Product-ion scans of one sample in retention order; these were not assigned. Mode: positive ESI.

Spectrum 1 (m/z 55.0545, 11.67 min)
53.003 17
53.039 33
55.055 100

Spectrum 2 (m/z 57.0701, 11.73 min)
53.002 100

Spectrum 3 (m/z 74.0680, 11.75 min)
56.050 24
56.058 100
57.034 16
59.521 38
60.022 14
68.526 33
71.029 25
74.068 26

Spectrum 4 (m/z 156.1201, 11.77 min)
72.937 9
73.937 5
77.042 11
93.037 7
105.073 100
113.964 8
114.966 7
123.083 5
132.977 4
133.104 41
135.898 4

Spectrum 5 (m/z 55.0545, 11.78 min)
53.002 16
53.039 37
55.054 100

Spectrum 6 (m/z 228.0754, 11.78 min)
75.021 14
111.060 12
209.014 15
220.272 14
228.076 100

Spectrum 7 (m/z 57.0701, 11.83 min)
53.002 100

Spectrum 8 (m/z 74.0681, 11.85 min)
56.050 35
56.058 100
57.034 18
58.998 6
59.521 51
60.022 10
60.520 8
68.526 26
69.027 12
69.526 8
71.029 21

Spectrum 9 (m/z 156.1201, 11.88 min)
72.937 7
73.938 4
77.042 12
90.948 5
93.037 5
105.073 100
113.964 9
114.966 5
131.974 5
132.975 6
133.104 42

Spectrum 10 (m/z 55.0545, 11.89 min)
51.023 2
53.003 17
53.039 42
55.055 100

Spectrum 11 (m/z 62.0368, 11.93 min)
50.572 5
59.521 16
59.665 5
62.037 100

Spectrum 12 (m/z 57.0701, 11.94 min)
53.003 100

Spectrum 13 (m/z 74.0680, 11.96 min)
53.026 5
56.050 27
56.058 100
57.034 15
59.521 24
67.928 5
68.526 16
69.027 6
71.029 13
72.028 8

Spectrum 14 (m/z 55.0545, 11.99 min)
51.023 2
53.003 17
53.039 39
55.055 100

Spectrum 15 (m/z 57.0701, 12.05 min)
53.003 100

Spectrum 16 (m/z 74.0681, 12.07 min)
56.050 36
56.058 100
57.034 15
58.998 6
59.521 44
60.022 9
60.520 8
64.094 6
68.526 14
71.029 16
72.028 10
74.068 25

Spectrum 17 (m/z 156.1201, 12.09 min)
72.937 8
77.042 7
90.948 5
93.036 6
105.073 100
113.963 7
114.965 6
121.068 4
131.974 4
132.977 7
133.104 36

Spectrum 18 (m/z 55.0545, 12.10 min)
51.023 2
53.002 21
53.039 42
55.054 100

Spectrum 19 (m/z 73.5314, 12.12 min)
55.055 100
56.058 7
59.521 4

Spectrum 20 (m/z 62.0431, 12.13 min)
56.051 3
59.521 6
59.972 3
62.043 100

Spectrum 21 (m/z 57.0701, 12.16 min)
53.003 100

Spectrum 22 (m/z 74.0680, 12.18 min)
56.050 29
56.058 100
57.034 16
57.045 6
59.521 40
60.022 9
60.520 12
68.527 18
69.027 10
71.029 29

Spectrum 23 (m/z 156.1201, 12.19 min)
72.937 7
77.042 11
90.948 4
93.037 5
105.073 100
113.963 7
114.965 6
123.083 5
131.975 5
132.976 5
133.104 30

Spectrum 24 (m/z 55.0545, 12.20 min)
51.023 2
53.003 21
53.039 40
55.055 100

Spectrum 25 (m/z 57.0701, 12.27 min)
53.002 100

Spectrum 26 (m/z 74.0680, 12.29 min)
51.970 5
56.050 38
56.058 100
57.034 12
57.045 6
59.521 42
60.022 13
60.520 9
68.526 33
69.525 11
71.029 39
74.068 27

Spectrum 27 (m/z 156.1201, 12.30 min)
72.937 6
77.042 13
90.948 5
93.036 7
105.073 100
113.964 8
114.965 4
128.007 36
131.974 4
132.975 5
133.104 41

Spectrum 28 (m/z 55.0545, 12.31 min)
53.003 19
53.039 39
55.054 100

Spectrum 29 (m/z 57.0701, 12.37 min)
53.003 100

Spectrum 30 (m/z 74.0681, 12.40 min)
56.050 35
56.058 100
57.034 13
59.521 37
68.527 21
69.525 15
71.029 22
74.068 29

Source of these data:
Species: Homo sapiens
Run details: material: serum (reference material SRM 971); method: LC-MS/MS positive, data-dependent MS2 setting IE2
Data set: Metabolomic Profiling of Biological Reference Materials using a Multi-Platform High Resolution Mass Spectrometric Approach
